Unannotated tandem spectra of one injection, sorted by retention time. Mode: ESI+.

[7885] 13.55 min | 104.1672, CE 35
DOMINANT [70-100%]:
60.0815
TRACE [0-10%]:
58.0659, 59.0738

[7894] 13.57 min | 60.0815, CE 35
DOMINANT [70-100%]:
60.0815
MAJOR [30-70%]:
58.0659

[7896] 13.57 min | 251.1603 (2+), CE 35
DOMINANT [70-100%]:
129.1025
MAJOR [30-70%]:
175.1191, 272.1711
MINOR [10-30%]:
57.4260, 59.5319, 59.6126, 64.4413, 64.4432, 70.0658, 74.0606, 79.1794, 84.0814, 166.1211, 167.8429, 208.8823, 234.0970, 241.9869, 281.1935, 299.0501, 331.1284, 468.3208
TRACE [0-10%]:
59.0752, 59.6897, 61.9263, 69.7661, 69.8144, 126.8887, 132.8962, 205.3605, 210.9262, 255.5987

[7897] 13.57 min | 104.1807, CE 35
DOMINANT [70-100%]:
60.0815
TRACE [0-10%]:
58.0659

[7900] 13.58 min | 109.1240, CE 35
DOMINANT [70-100%]:
109.1240
MINOR [10-30%]:
63.0916
TRACE [0-10%]:
61.0760

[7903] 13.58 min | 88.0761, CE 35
DOMINANT [70-100%]:
88.0762
TRACE [0-10%]:
70.0658, 72.0452

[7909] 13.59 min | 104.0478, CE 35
DOMINANT [70-100%]:
60.0815
TRACE [0-10%]:
58.0659

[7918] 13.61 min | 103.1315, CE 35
DOMINANT [70-100%]:
60.0815
TRACE [0-10%]:
58.0660, 70.0214, 70.0777, 76.0589, 91.0229, 103.1312

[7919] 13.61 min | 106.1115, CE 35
DOMINANT [70-100%]:
60.0815, 61.0849
MAJOR [30-70%]:
106.1115
MINOR [10-30%]:
106.1146
TRACE [0-10%]:
58.0659, 59.0693

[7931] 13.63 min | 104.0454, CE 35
DOMINANT [70-100%]:
60.0815
TRACE [0-10%]:
58.0659

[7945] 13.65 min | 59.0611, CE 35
DOMINANT [70-100%]:
59.0611
MAJOR [30-70%]:
58.0659

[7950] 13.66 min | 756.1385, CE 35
DOMINANT [70-100%]:
614.1271

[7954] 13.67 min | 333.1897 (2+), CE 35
DOMINANT [70-100%]:
84.0814, 129.1022, 235.0828
MAJOR [30-70%]:
72.0814, 130.0865, 246.1392, 292.1035, 333.1910
MINOR [10-30%]:
51.0986, 53.6904, 55.7209, 62.4680, 64.7681, 92.5949, 105.1846, 107.3727, 110.0717, 128.1551, 133.8993, 147.1128, 224.0627, 224.5602, 244.1333, 246.1823, 253.8777, 270.0657, 279.9178, 292.4480, 403.6374, 489.2402, 508.9444, 509.4536, 538.7963, 565.2192, 569.7958, 599.8311

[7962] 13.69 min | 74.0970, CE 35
DOMINANT [70-100%]:
74.0971
TRACE [0-10%]:
56.0503, 57.0707, 59.6080, 61.7806, 64.3369, 66.9688, 69.7540

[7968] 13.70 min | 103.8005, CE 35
DOMINANT [70-100%]:
60.0815
TRACE [0-10%]:
58.0659

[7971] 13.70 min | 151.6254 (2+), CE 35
DOMINANT [70-100%]:
151.6256
MINOR [10-30%]:
58.0659, 59.0737, 128.6230
TRACE [0-10%]:
52.9252, 53.5657, 57.3687, 59.9262, 59.9381, 60.0815, 62.9658, 64.6258, 64.6282, 64.7635, 64.8412, 70.1716, 70.1904, 74.0606, 83.0776, 87.1476, 89.0602, 114.1280, 115.0958, 117.8119, 124.0757, 129.1243, 134.0601, 134.2629, 154.3165, 173.9496, 180.8567, 194.6330, 199.1809, 210.5605, 219.1972, 281.2982

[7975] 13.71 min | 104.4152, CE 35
DOMINANT [70-100%]:
60.0815
TRACE [0-10%]:
58.0659

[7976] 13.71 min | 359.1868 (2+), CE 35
DOMINANT [70-100%]:
209.0920
MAJOR [30-70%]:
70.0658, 136.0758, 139.0865, 167.0816, 175.1189, 255.1452, 272.1717, 350.6752, 351.1760, 359.1871, 492.2562
MINOR [10-30%]:
54.2304, 57.5349, 59.6490, 59.6505, 59.6767, 61.9484, 61.9655, 61.9673, 64.4019, 64.4196, 67.0226, 79.1735, 82.6408, 82.7978, 84.0815, 86.5145, 90.6185, 115.0866, 139.0337, 261.5216, 285.8977, 435.2343, 489.9059, 694.2980

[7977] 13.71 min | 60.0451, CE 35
DOMINANT [70-100%]:
58.0659
MAJOR [30-70%]:
60.0452

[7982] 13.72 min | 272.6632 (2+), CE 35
DOMINANT [70-100%]:
84.0813, 129.1023, 175.1189, 255.1340
MAJOR [30-70%]:
70.0657, 128.0706, 142.0975, 213.1493, 329.1928
MINOR [10-30%]:
51.6565, 53.5649, 53.5717, 53.5902, 55.5392, 57.6175, 59.8048, 62.1331, 64.0042, 64.5934, 83.3927, 106.4747, 115.0876, 124.3327, 155.0818, 174.3923, 174.7562, 174.8191, 192.0452, 211.9020, 247.0972, 254.9389, 284.7275, 389.9408, 400.6029, 533.8860, 540.8102

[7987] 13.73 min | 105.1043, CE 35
DOMINANT [70-100%]:
60.0815
TRACE [0-10%]:
58.0659, 61.0849

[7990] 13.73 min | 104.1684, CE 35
DOMINANT [70-100%]:
60.0815
TRACE [0-10%]:
58.0659, 59.0738

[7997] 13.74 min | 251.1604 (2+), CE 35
DOMINANT [70-100%]:
129.1023, 175.1191, 272.1720
MAJOR [30-70%]:
70.0658, 84.0813
MINOR [10-30%]:
59.5709, 59.5725, 64.3075, 72.6013, 74.0607, 130.1057, 165.6415, 195.1133, 198.8221, 216.0864, 234.0973, 255.1450, 273.1752, 333.3525, 434.8441
TRACE [0-10%]:
51.6554, 55.3316, 55.5867, 57.3832, 59.6873, 61.9115, 69.4376, 94.5833, 119.4620, 130.0501, 146.0342, 173.8513, 326.7165

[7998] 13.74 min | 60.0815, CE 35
DOMINANT [70-100%]:
60.0815
MINOR [10-30%]:
58.0659

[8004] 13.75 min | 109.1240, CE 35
DOMINANT [70-100%]:
109.1241
MINOR [10-30%]:
63.0916
TRACE [0-10%]:
61.0760, 62.0837

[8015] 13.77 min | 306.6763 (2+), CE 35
DOMINANT [70-100%]:
70.0658, 84.0814
MAJOR [30-70%]:
129.1022, 306.6765, 369.1887
MINOR [10-30%]:
64.5607, 84.0448, 112.0872, 115.0868, 130.0863, 140.0708, 147.1128, 208.4674, 304.8738, 341.1924, 484.2498
TRACE [0-10%]:
55.7043, 56.9474, 62.3789, 62.8844, 64.5114, 67.2173, 69.2349, 69.9669, 72.9193, 73.0255, 102.0699, 121.0649, 146.9701, 175.1186, 185.9030, 272.1716, 316.7296, 396.2390, 499.6624, 516.9282

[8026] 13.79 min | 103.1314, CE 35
DOMINANT [70-100%]:
60.0815
TRACE [0-10%]:
51.9056, 58.0660, 66.0108, 74.0970, 103.1314

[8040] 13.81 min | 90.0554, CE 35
DOMINANT [70-100%]:
72.0451, 72.0814
MINOR [10-30%]:
71.9411

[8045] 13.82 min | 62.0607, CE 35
DOMINANT [70-100%]:
62.0608
MINOR [10-30%]:
57.5161, 59.6779

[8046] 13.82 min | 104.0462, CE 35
DOMINANT [70-100%]:
60.0815
MINOR [10-30%]:
58.0659

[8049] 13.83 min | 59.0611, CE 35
DOMINANT [70-100%]:
59.0611
TRACE [0-10%]:
56.0503

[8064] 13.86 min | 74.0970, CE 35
DOMINANT [70-100%]:
74.0971
TRACE [0-10%]:
53.9555, 55.3034, 56.0503, 57.0343, 59.5580, 64.6307, 64.6822, 67.2884, 67.3228, 70.0363

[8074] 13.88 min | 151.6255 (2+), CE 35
DOMINANT [70-100%]:
151.6256
MAJOR [30-70%]:
59.0737
MINOR [10-30%]:
58.0659, 128.6230
TRACE [0-10%]:
60.0771, 60.0815, 72.0814, 74.0607, 84.0815, 109.6389, 114.1280, 115.1315, 129.1246, 130.0863, 140.1068, 141.1150, 185.1649, 199.1446, 199.1807, 243.1702, 245.1859

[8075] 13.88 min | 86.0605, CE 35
DOMINANT [70-100%]:
86.0606
MAJOR [30-70%]:
69.0342
MINOR [10-30%]:
68.0250
TRACE [0-10%]:
56.9587

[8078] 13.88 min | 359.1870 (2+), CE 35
DOMINANT [70-100%]:
167.0816, 209.0922
MAJOR [30-70%]:
70.0659, 136.0756, 139.0868, 175.1193, 255.1452, 272.1717, 350.6747, 359.1873, 492.2560
MINOR [10-30%]:
60.0564, 64.6180, 84.0813, 124.0759, 129.1023, 140.0817, 207.2697, 212.1398, 266.1138, 304.8694, 351.1756, 418.2092, 435.2351, 493.2582, 573.6854
TRACE [0-10%]:
62.1354, 64.5939, 65.6286, 67.1766, 68.2929, 71.0861, 77.5076, 79.2803, 151.5925, 668.7880

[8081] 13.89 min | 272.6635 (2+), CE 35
DOMINANT [70-100%]:
129.1024
MAJOR [30-70%]:
84.0814, 175.1191, 212.0951, 237.1235, 255.1333, 329.1927
MINOR [10-30%]:
70.0658, 177.1023, 183.1127, 213.1497, 255.1467, 330.1946
TRACE [0-10%]:
62.1139, 64.5487, 64.5506, 64.9650, 67.1715, 76.0296, 79.8334, 82.0658, 82.9523, 104.9625, 110.5046, 116.0709, 127.0869, 129.0185, 155.0816, 158.0928, 208.5944, 220.6342, 225.1238, 254.4026, 254.9391, 256.1363, 312.1664

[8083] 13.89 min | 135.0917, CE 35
DOMINANT [70-100%]:
135.0918
TRACE [0-10%]:
52.1703, 57.3685, 59.5545, 61.8568, 61.8648, 62.7819, 69.4868, 86.2627, 94.6123, 125.0712

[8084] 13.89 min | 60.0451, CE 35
DOMINANT [70-100%]:
60.0452
MAJOR [30-70%]:
58.0659

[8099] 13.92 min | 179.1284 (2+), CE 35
DOMINANT [70-100%]:
84.0814, 228.1710, 229.1548
MAJOR [30-70%]:
147.6126, 152.0706, 179.1287
MINOR [10-30%]:
51.2177, 53.6999, 53.7071, 55.6160, 56.0161, 57.7706, 58.2323, 67.0550, 67.3781, 67.3895, 81.6994, 85.0653, 95.0499, 95.4059, 95.4701, 98.8911, 107.0705, 119.4570, 126.3185, 140.5607, 162.0760, 163.0861, 163.1334, 193.7980, 300.1439, 327.3092, 340.2239, 341.2236, 343.4440

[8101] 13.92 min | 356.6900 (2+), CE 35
DOMINANT [70-100%]:
129.1024, 329.1931, 356.6903
MAJOR [30-70%]:
84.0814, 175.1190
MINOR [10-30%]:
60.0452, 70.0658, 84.0450, 216.1343, 272.1717, 312.1668, 330.1963
TRACE [0-10%]:
72.0815, 112.0872, 114.1028, 115.0868, 116.0708, 127.0867, 130.1057, 141.0658, 142.0863, 155.0815, 158.0922, 169.0611, 181.0971, 198.1236, 213.1236, 215.1138, 220.6343, 255.1453, 272.6631, 294.1566, 347.6851, 423.1993, 441.2086, 457.2874

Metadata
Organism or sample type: Bacteroides fragilis
MS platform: Thermo Q-Exactive HF
Run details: material: microbial cells; time: 24 h; strain: ATCC 25285; method: HILIC-HRMS; treatment: 13C-labelled inulin tracer; sample source: Bacteroides fragilis cells
Study: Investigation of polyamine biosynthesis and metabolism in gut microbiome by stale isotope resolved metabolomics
